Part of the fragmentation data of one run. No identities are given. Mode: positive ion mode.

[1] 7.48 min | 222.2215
	149.1326:999
	205.1951:515
	109.1013:167
	107.0855:162
	121.1012:155
	135.1170:150
	95.0856:135
	93.0700:98
	123.1168:96
	83.0857:79
	81.0698:53
	163.1482:32
	222.2223:29
	97.1013:16
	79.0545:14
	119.0489:12

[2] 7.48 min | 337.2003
	235.1330:999
	337.2007:872
	97.0285:314
	151.0755:271
	207.1380:138
	189.1275:106
	305.1737:99
	175.1120:61
	129.0548:52
	217.1227:50
	319.1900:45
	179.0703:38
	123.0805:37
	191.1431:37
	161.0961:31
	287.1642:30
	319.1533:26
	249.1120:24
	179.1064:21
	209.1544:18
	273.1498:13
	119.0856:13
	147.0803:12
	145.1011:12
	213.1279:12
	245.1553:12
	231.1371:12
	157.1014:12

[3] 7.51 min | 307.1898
	307.1898:999
	99.0442:750
	289.1797:277
	171.1171:211
	229.1222:126
	187.1117:112
	109.1012:110
	289.1455:100
	173.0958:97
	131.0855:95
	233.1165:95
	261.1476:90
	243.1375:86
	159.1174:86
	271.1685:85
	149.0965:82
	185.1320:81
	247.1327:78
	251.1269:75
	219.1372:75
	197.1337:74
	119.0859:72
	123.0805:67
	201.1281:66
	201.1625:65
	115.0755:64
	105.1008:61
	105.0701:59

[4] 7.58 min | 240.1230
	163.0755:999
	172.0970:227
	87.0442:164
	223.0971:79
	158.0817:71
	240.1239:28
	195.1209:25
	164.0786:13
	208.1330:12
	121.0647:11
	131.0489:10

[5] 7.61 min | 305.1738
	129.0183:999
	185.0813:454
	305.1731:408
	287.1631:163
	157.0133:147
	259.1687:137
	177.1273:73
	269.1524:67
	227.1064:66
	145.1009:64
	181.0857:62
	171.1173:61
	245.1525:59
	159.1172:59
	203.1079:56
	241.1584:54
	287.1253:49
	205.1226:49
	161.0962:48
	133.1001:47
	269.1179:47
	199.1112:45
	119.0853:43
	227.1437:40
	219.1365:39
	83.0495:38
	259.1363:37
	137.0596:36

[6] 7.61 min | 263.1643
	263.1641:999
	147.0805:114
	161.0961:106
	207.1019:95
	203.1433:94
	189.0912:85
	245.1537:72
	119.0856:70
	133.1011:62
	159.1166:53
	185.1326:50
	135.0807:47
	157.1017:42
	105.0702:41
	158.0814:39
	81.0701:33
	143.0856:33
	175.1481:31
	163.0755:30
	107.0855:27
	109.0649:26
	95.0491:25
	93.0698:25
	217.1588:23
	227.1431:21
	199.1482:20
	145.1016:20
	161.1325:19

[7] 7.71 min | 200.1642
	95.0856:999
	81.0701:929
	147.1169:568
	85.0649:532
	165.1274:449
	183.1381:195
	123.1170:162
	119.0856:161
	105.0699:138
	121.1011:130
	91.0543:105
	137.1326:103
	128.9508:99
	99.0804:98
	200.1640:97
	97.0648:79
	146.9618:67
	107.0856:60
	83.0856:58
	79.0544:54
	93.0699:42
	135.1171:38
	158.9613:35
	135.9455:35
	83.0493:33
	123.0805:30
	97.1013:29
	101.0601:15

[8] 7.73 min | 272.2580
	272.2594:999
	186.2218:210
	87.0442:208
	132.1021:11

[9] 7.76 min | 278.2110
	278.2116:999
	95.0856:336
	81.0701:326
	93.0699:294
	260.2007:274
	147.1169:247
	105.0699:224
	121.1012:223
	119.0856:220
	91.0543:219
	109.1012:218
	79.0545:181
	107.0856:177
	133.1013:133
	135.1169:120
	107.0491:85
	82.0654:84
	164.1437:77
	131.0855:76
	159.1166:71
	145.1010:70
	84.0807:61
	109.0646:56
	149.1322:49
	175.1480:46
	117.0699:44
	83.0857:43
	133.0648:28

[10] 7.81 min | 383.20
	192.1383:999
	119.0491:250
	383.2036:183
	100.0754:17

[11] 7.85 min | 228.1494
	228.1502:999
	184.1120:454
	100.1119:427
	101.1153:378
	163.9399:234
	210.1678:184
	181.9508:155
	150.0986:142
	185.1197:128
	108.0666:94

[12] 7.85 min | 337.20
	337.1996:999
	235.1333:659
	151.0755:346
	207.1385:210
	97.0285:90
	319.1906:83
	161.0967:72
	203.1070:67
	189.1265:63
	189.0912:63
	133.1012:58
	105.0703:56
	319.1547:54
	305.1742:54
	217.1226:52
	109.0644:52
	320.1561:49
	83.0494:48
	208.9649:48
	175.1123:46
	291.1599:44
	159.0808:42
	213.1268:39
	76.0092:36
	82.8697:36
	89.9737:35

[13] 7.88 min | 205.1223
	205.1224:999
	85.0285:181
	163.1116:133
	121.1015:110
	107.0855:67
	145.1007:62
	119.0855:62
	149.1325:57
	93.0699:52
	135.1165:42
	147.0805:20
	95.0854:17
	105.0696:15
	109.1010:14
	81.0701:14
	187.1119:14
	159.1170:14
	175.1108:13
	161.0957:13
	131.0853:13
	149.0599:12
	149.0230:10
	167.1372:10
	111.0858:10
	128.0622:9
	117.0700:9
	111.9771:8
	137.0600:8

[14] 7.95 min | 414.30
	414.3004:999
	96.0808:917
	396.2899:169
	320.2582:77
	98.0965:72
	81.0574:55
	95.0492:43
	94.0650:34
	93.0697:32
	126.0914:30
	250.1799:29
	80.0496:28
	109.0648:21
	79.0545:20
	107.0856:19
	119.0855:17
	136.0756:15
	109.1012:14
	145.1012:14
	95.0730:13
	105.0697:13
	147.1170:13
	81.0701:13
	81.0337:13
	95.0857:12
	121.1008:12

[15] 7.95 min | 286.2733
	286.2739:999
	186.2217:128
	101.0597:112
	146.1176:13
	83.0494:7

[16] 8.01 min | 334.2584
	221.1537:999
	253.1792:483
	193.1586:202
	289.2001:201
	113.0959:172
	239.1639:154
	271.1910:153
	85.1012:65
	129.0541:58
	141.0911:57
	260.9753:55
	134.0729:46
	95.0857:45
	161.0815:41
	123.0805:40
	77.0107:32

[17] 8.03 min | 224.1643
	224.1646:999
	206.1541:680
	164.1071:222
	163.0992:50
	178.1227:48
	152.1066:29
	155.9744:28
	150.0912:15
	177.9561:14
	93.0698:10
	148.0751:9
	165.0552:8
	99.9584:8
	136.0760:7

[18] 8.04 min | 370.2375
	370.2379:999
	102.0913:194
	175.1119:142
	84.0809:72
	251.1063:65
	236.1644:57
	135.0804:44
	133.0646:42
	307.1693:33
	124.0870:29
	83.0491:9
	296.3304:8
	107.0491:8
	225.0902:6
	311.9026:6
	352.2239:6
	119.0486:5
	243.1351:5

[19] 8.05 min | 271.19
	271.1882:999
	119.0856:10

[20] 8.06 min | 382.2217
	347.1855:999
	365.1962:452
	291.1946:224
	273.1847:157
	301.1790:153
	319.1891:151
	255.1739:85
	139.0751:83
	283.1679:78
	382.2264:44
	217.1224:44
	195.1382:44
	147.1173:39
	125.0601:37
	180.1014:37
	365.1568:35
	81.0700:35
	231.1360:31
	161.1325:30
	201.1284:30
	263.1290:26
	376.7010:26
	189.0925:26
	257.1894:26
	259.1710:25
	340.9337:25
	245.1169:24
	266.1028:24

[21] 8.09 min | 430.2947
	430.2958:999
	96.0807:813
	112.0759:616
	145.1009:120
	107.0854:113
	109.0648:107
	121.1012:95
	119.0852:91
	95.0487:81
	93.0701:74
	126.0909:70
	95.9007:63
	108.0806:52

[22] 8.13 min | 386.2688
	386.2692:999
	163.0753:298
	175.1482:129
	130.0863:120
	112.0757:115
	151.0753:97
	119.0856:60
	133.1014:49
	173.1325:37
	121.1011:35
	83.0491:35
	86.0600:35
	81.0700:33
	95.0491:33
	111.0438:27
	93.0698:24
	105.0698:23
	149.1322:21
	213.1634:21
	171.1168:20
	145.1011:19
	107.0852:19
	121.0645:18
	91.0542:16
	147.1171:11
	255.1745:11
	137.0595:10
	368.2590:8

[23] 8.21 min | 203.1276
	83.0857:999
	111.0805:598
	189.1119:563
	157.0863:352
	111.0441:323
	139.0755:282
	143.0703:238
	161.0809:216
	143.1066:85
	115.0754:80
	129.0182:62
	97.1008:60
	148.0576:59
	93.0697:50
	129.0912:49
	161.0946:49
	157.0981:48
	175.1111:45

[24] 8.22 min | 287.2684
	226.2166:999
	287.2696:214
	270.2425:135
	88.0746:19

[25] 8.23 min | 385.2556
	385.2553:999
	282.2430:223
	83.0493:209
	100.0653:53
	278.8913:47
	89.0260:45
	94.9056:44
	145.9680:40

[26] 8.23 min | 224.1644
	224.1647:999
	206.1541:732
	164.1073:241
	152.1071:62
	178.1226:31
	156.9819:21
	155.9746:21
	93.0697:20
	138.0914:19
	110.0598:18
	177.9573:15
	93.1271:14

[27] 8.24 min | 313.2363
	113.0961:999
	85.1012:869
	295.2260:852
	277.2163:660
	95.0854:439
	121.1010:306
	165.1270:301
	81.0700:273
	139.1118:267
	147.1172:253
	93.0703:219
	141.1275:210
	183.1386:201
	155.1075:186
	97.1016:183
	185.1180:168
	79.0547:165
	119.0860:155
	149.0966:152
	107.0858:150
	167.1072:146
	91.0545:123
	99.0807:77
	109.1017:76
	169.1224:58
	105.0703:58
	83.0497:56
	97.0650:55

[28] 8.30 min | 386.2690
	173.1326:999
	386.2686:932
	163.0753:488
	175.1483:371
	130.0863:268
	112.0759:197
	131.0855:112
	145.1015:86
	107.0856:81
	81.0703:60
	79.0543:55
	151.0753:54
	121.1013:52
	199.1469:50
	83.0493:49
	133.1008:48
	211.1494:47
	223.1471:46
	95.0489:43
	149.1315:43

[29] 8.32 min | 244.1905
	212.1646:999
	149.1326:281
	166.1591:204
	167.1432:120
	83.0857:79
	93.0699:71
	81.0701:65
	159.1169:57
	194.1537:56
	107.0856:54
	184.1696:52
	121.1012:41
	111.0804:38
	95.0854:36
	97.0649:35
	177.1273:34
	195.1380:24
	213.1485:23
	109.1011:23
	135.1172:22
	114.0915:16
	97.1012:16
	117.0698:12
	79.0544:12
	125.0960:12
	199.1688:12
	133.1010:11
	100.0755:11

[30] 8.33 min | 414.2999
	414.3006:999
	96.0808:989
	396.2900:158
	320.2582:97
	98.0965:50
	93.0698:32
	81.0570:31
	94.0652:29
	95.0491:27
	383.7837:24
	76.0715:24
	378.2806:23
	351.0952:22
	81.0698:20
	121.0644:19

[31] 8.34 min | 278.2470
	233.1900:999
	278.2475:513
	163.1121:42
	162.1039:27
	177.1271:13

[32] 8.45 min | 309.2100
	309.2095:999
	227.1325:766
	145.0544:444
	117.0905:31
	83.0855:19
	157.0789:18
	133.1006:17
	250.0463:14

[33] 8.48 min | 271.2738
	240.2322:999
	271.2739:320
	254.2477:138
	183.1742:30
	95.0856:17
	109.1011:16

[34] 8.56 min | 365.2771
	365.2777:999
	307.2714:577
	262.2140:437
	126.0526:430
	240.2323:293
	129.0179:11
	321.2865:8
	78.9558:8
	185.0805:7
	205.0235:7
	183.1745:6

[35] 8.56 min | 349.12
	189.0499:999
	289.1020:940
	349.1237:332
	158.9665:117
	190.9933:82
	165.0139:46
	233.0400:46
	231.0599:39
	265.0655:35
	104.9923:34
	203.0653:34
	236.9989:31
	209.0039:18
	159.1168:13
	257.1538:13
	247.0559:12
	249.0723:12
	215.0281:11
	197.1338:10

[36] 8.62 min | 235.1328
	175.1118:999
	161.0962:941
	235.1332:305
	203.1066:301
	133.1012:290
	217.1229:98
	135.0805:96
	157.1016:91
	160.0886:86
	193.1227:82
	185.0966:78
	207.1385:77
	147.1169:72
	131.0853:59
	179.1067:58
	105.0699:58
	119.0855:57
	151.0751:49
	143.0855:43
	142.0776:42
	189.1283:42
	165.1275:26
	107.0858:24
	151.1117:19
	163.1126:18
	159.0797:18
	145.1021:17
	93.0699:16

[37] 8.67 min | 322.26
	129.0183:999
	185.0808:645
	157.0129:150
	203.0912:57
	259.1551:44
	139.0023:40
	287.1633:39
	147.0291:35
	304.2049:34

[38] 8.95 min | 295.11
	171.0630:999
	172.0969:662
	277.1804:372
	87.0444:366
	121.1015:366
	219.9321:284
	201.0054:277
	231.1365:268

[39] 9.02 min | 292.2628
	247.2056:999
	292.2638:656
	163.1119:470
	177.1273:411
	149.0967:63
	191.1438:59
	135.0806:38
	113.0600:38
	87.0443:25
	93.0703:21
	223.1093:18
	148.0890:17
	135.1171:17
	82.1124:16

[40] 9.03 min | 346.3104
	346.3105:999
	91.0542:318
	254.2477:240
	107.0854:10
	152.1065:8
	265.1798:8
	79.9848:6

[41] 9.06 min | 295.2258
	295.2239:999
	143.0703:262
	277.2158:234
	115.0753:207
	107.0855:154
	131.0857:121
	149.0961:117
	278.1451:85
	121.1007:81
	263.1643:80
	105.0701:80
	93.0699:76
	207.1009:69
	109.1010:69
	232.1403:68
	151.1115:65
	119.0853:64
	81.0699:63
	95.0489:56
	99.0804:54
	79.0542:53
	109.0645:52
	260.1347:50
	167.1061:48
	95.0853:25
	163.1111:24
	133.1006:23
	97.0649:22

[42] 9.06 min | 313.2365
	295.2258:999
	277.2168:962
	121.1015:959
	95.0855:888
	139.1118:625
	85.1013:621
	81.0700:599
	93.0698:585
	113.0958:574
	313.2352:563
	165.1273:317
	107.0854:299
	99.0805:265
	147.1166:250
	149.0958:241
	185.1175:230
	203.1279:220
	79.0543:211
	131.0853:196
	109.1013:191
	119.0856:177
	133.1007:173
	105.0696:156
	293.9583:152
	97.1011:142
	143.0175:132
	278.8600:128
	75.0683:102

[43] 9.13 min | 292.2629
	247.2057:999
	163.1119:683
	292.2632:635
	191.1432:202
	177.1274:127
	149.0964:66
	135.0802:45
	113.0598:42
	107.0849:13
	179.1431:13
	97.0649:12
	87.0440:12
	145.1007:12
	135.1171:11
	93.0697:11
	147.1156:11
	274.2521:11

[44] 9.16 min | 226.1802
	226.1803:999
	180.1747:737
	163.1483:324
	81.0701:233
	158.0816:222
	83.0857:221
	95.0855:177
	121.1013:168
	107.0856:156
	208.1335:152
	97.1012:137
	91.0544:104
	181.1591:99
	198.1850:98
	162.0073:94
	111.0805:78
	208.1691:77
	93.0699:75
	194.1175:73
	173.1325:73
	138.1275:67
	151.0755:66
	114.0912:66
	84.9598:61
	124.1117:60
	97.0645:53
	131.0856:50
	79.0543:49

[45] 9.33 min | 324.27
	324.2684:999
	194.0166:148
	193.0132:134

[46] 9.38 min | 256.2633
	256.2635:999
	238.2531:195
	95.0856:134
	81.0701:76
	85.0650:59
	109.1013:58
	83.0857:32
	97.1014:21
	123.1167:18
	113.0965:18
	85.1014:17
	112.1121:12
	200.2005:11
	111.1170:10
	182.1909:6
	239.2383:5

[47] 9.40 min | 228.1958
	95.0856:999
	175.1483:845
	109.1013:661
	81.0701:422
	83.0857:400
	193.1589:343
	97.1013:311
	133.1013:261
	119.0856:217
	228.1962:138
	147.1169:126
	93.0700:121
	151.1483:120
	111.0806:112
	211.1694:101
	137.0961:99
	107.0856:94
	149.1327:87
	97.0649:87
	123.1168:84
	105.0700:77
	135.1168:69
	121.1013:67
	85.0650:61
	79.0544:55
	123.0806:52
	91.0543:50
	111.1169:46

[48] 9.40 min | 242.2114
	242.2118:999
	210.1852:286
	95.0856:229
	81.0701:216
	109.1015:161
	175.1481:152
	83.0856:117
	225.1856:100
	133.1012:87
	93.0699:86
	147.1172:74
	224.2377:42
	97.1013:39
	107.0858:39
	119.0854:38
	91.0538:34
	121.1011:32
	105.0702:31
	85.0646:31
	193.1588:28
	192.1749:27
	79.0544:22
	178.1307:21
	142.1588:21
	101.8838:20
	149.1335:20
	155.0086:20
	111.0800:19

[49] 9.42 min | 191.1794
	135.1169:999
	191.1794:281
	121.1012:263
	107.0855:207
	83.0857:155
	93.0700:103
	149.1326:101
	119.0856:93
	109.1013:54
	79.0546:46
	167.9778:38
	95.0856:38
	91.0544:37
	133.1016:32
	105.0699:17
	137.0962:17
	120.0932:16
	123.1173:14
	148.1252:13
	81.0702:13
	139.9824:13
	116.9661:12
	97.0649:10

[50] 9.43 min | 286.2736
	268.2634:999
	100.0757:133
	86.0601:54
	118.0865:17

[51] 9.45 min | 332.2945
	219.1747:999
	332.2947:845
	114.1279:350
	314.2847:41
	149.0596:19
	139.1114:16
	121.1009:16
	163.1114:14
	315.1591:11
	272.2452:10

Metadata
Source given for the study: environmental samples
Instrument: Q Exactive
Preparation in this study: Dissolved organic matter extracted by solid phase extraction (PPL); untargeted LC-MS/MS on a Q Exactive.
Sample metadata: extract: solid phase extraction PPL; setting: coral reef incubation experiment; material: coral reef dissolved organic matter (PPL extract)
Title: Coral reef DOM - REACTOME Hawaii 2017
